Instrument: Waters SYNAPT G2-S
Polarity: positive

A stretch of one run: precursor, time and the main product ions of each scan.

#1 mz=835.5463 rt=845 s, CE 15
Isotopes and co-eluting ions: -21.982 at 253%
[120.9678, 11]
[171.1203, 6]
[208.0024, 40]
[312.1945, 6]
[341.3114, 7]
[454.4821, 7]
[555.5692, 5]
[627.5432, 8]
[628.5504, 16]
[630.5739, 7]
[644.1396, 6]
[649.5341, 24]
[650.5223, 14]
[651.5458, 100]
[652.5032, 7]
[652.5518, 42]
[653.5641, 67]
[654.5666, 7]
[654.5829, 7]
[747.5186, 5]
[748.5106, 6]
[835.5453, 53]

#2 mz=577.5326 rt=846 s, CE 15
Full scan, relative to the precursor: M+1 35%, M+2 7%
[67.0577, 1]
[79.0583, 1]
[81.0732, 2]
[82.0765, 1]
[93.0736, 1]
[95.0885, 4]
[95.1113, 1]
[97.1033, 1]
[107.0881, 2]
[108.0936, 1]
[109.1029, 1]
[121.1026, 1]
[121.1061, 1]
[123.1201, 1]
[135.1205, 2]
[136.1236, 1]
[149.1344, 1]
[247.2454, 1]
[264.2736, 1]
[265.2566, 3]
[514.4655, 1]
[577.5319, 100]

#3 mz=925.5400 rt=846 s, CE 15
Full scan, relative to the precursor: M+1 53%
[95.0878, 1]
[97.1058, 1]
[283.0261, 2]
[298.9971, 6]
[299.0037, 7]
[323.2349, 1]
[341.3162, 1]
[343.2041, 4]
[344.2744, 1]
[399.2254, 1]
[459.2422, 1]
[479.2001, 1]
[627.5490, 1]
[628.5641, 1]
[642.4023, 1]
[649.5236, 1]
[663.2147, 1]
[665.3334, 2]
[665.4901, 1]
[665.5032, 4]
[671.4926, 1]
[925.5396, 100]

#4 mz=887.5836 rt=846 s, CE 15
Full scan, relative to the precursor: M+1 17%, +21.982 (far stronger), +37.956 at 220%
[113.0482, 8]
[245.2349, 8]
[269.2340, 22]
[283.0246, 65]
[284.0294, 9]
[287.2446, 13]
[303.1679, 8]
[341.3124, 75]
[342.3181, 30]
[343.2688, 9]
[344.2770, 14]
[395.3296, 9]
[604.5444, 8]
[626.5464, 7]
[627.5460, 90]
[628.5535, 65]
[628.5720, 8]
[629.5479, 23]
[629.5652, 16]
[708.9720, 9]
[885.5771, 9]
[887.5720, 100]

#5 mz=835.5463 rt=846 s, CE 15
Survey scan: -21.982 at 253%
[79.0563, 9]
[110.0251, 15]
[120.9690, 11]
[128.0337, 5]
[170.1121, 5]
[208.0018, 28]
[235.9317, 5]
[341.3166, 15]
[342.3070, 5]
[444.2685, 5]
[456.8098, 5]
[506.8665, 5]
[541.7049, 9]
[548.3137, 5]
[628.5526, 7]
[649.5337, 21]
[650.5333, 19]
[651.5474, 100]
[652.5549, 41]
[653.5652, 45]
[654.5670, 10]
[835.5485, 60]

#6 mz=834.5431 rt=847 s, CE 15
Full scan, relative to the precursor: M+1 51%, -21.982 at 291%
[110.0222, 12]
[120.9687, 34]
[145.1033, 10]
[208.0028, 64]
[341.3118, 16]
[395.0590, 14]
[627.5421, 15]
[628.5523, 15]
[629.5662, 10]
[649.5293, 100]
[650.5344, 30]
[651.5419, 66]
[651.5547, 56]
[652.5436, 30]
[652.5576, 23]
[653.5624, 59]
[720.2632, 11]
[746.6467, 13]
[759.9055, 26]
[766.6756, 11]
[834.5335, 50]
[834.5523, 60]

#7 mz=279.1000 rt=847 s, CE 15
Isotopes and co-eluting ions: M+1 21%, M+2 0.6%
[129.0721, 7]
[133.0219, 8]
[134.9966, 9]
[141.0763, 5]
[154.0833, 6]
[164.0821, 6]
[166.9371, 5]
[171.0444, 6]
[172.0445, 4]
[173.0526, 7]
[173.0570, 15]
[179.1211, 6]
[183.0725, 6]
[201.0517, 100]
[202.0491, 12]
[218.9338, 7]
[279.1004, 66]

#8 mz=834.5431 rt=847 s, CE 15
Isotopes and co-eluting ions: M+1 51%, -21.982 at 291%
[110.0249, 7]
[120.9718, 8]
[138.0535, 4]
[144.0958, 3]
[208.0030, 42]
[209.0023, 3]
[341.2614, 4]
[341.3121, 4]
[398.2773, 7]
[537.4850, 4]
[627.5425, 5]
[628.5239, 3]
[649.5344, 24]
[650.5339, 14]
[651.5435, 71]
[651.5665, 8]
[652.5477, 39]
[653.5550, 29]
[653.5739, 10]
[803.1581, 4]
[816.6331, 4]
[834.5441, 100]

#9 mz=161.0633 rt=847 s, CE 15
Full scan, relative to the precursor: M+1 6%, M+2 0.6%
[90.0455, 56]
[103.0567, 77]
[118.0446, 53]
[122.0743, 100]
[127.1301, 87]
[135.0962, 37]

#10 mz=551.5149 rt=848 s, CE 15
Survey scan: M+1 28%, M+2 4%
[70.0385, 19]
[102.8793, 22]
[131.1239, 20]
[192.0453, 22]
[195.2211, 18]
[241.1625, 21]
[281.1055, 20]
[312.8756, 21]
[316.6977, 19]
[326.1629, 28]
[335.3968, 21]
[394.7810, 22]
[410.7262, 19]
[411.7742, 19]
[413.3323, 40]
[414.7591, 47]
[421.9890, 20]
[427.2265, 18]
[472.4360, 19]
[521.6727, 24]
[536.6881, 19]
[551.5151, 100]

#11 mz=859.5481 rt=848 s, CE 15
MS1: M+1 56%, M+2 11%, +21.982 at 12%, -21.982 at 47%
[95.0527, 6]
[248.2480, 9]
[283.0269, 82]
[443.1243, 7]
[491.5224, 6]
[527.1146, 6]
[553.0891, 5]
[563.6457, 11]
[567.0679, 5]
[577.5308, 39]
[578.5323, 5]
[588.4438, 5]
[599.5201, 6]
[600.5159, 6]
[604.7909, 11]
[611.4119, 7]
[643.8656, 8]
[668.3408, 8]
[675.5406, 10]
[748.2955, 6]
[822.7872, 8]
[859.5525, 100]

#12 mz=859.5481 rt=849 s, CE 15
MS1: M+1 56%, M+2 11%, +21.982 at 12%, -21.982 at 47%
[81.0910, 5]
[120.9696, 11]
[165.2117, 6]
[208.0008, 9]
[265.0171, 6]
[283.0256, 57]
[313.2809, 6]
[337.3684, 5]
[407.0911, 5]
[415.2296, 6]
[577.5419, 11]
[578.5288, 11]
[599.5109, 5]
[602.4620, 5]
[651.5527, 6]
[673.5305, 7]
[675.5324, 5]
[675.5479, 7]
[676.5510, 5]
[729.4966, 5]
[844.8840, 5]
[859.5483, 100]
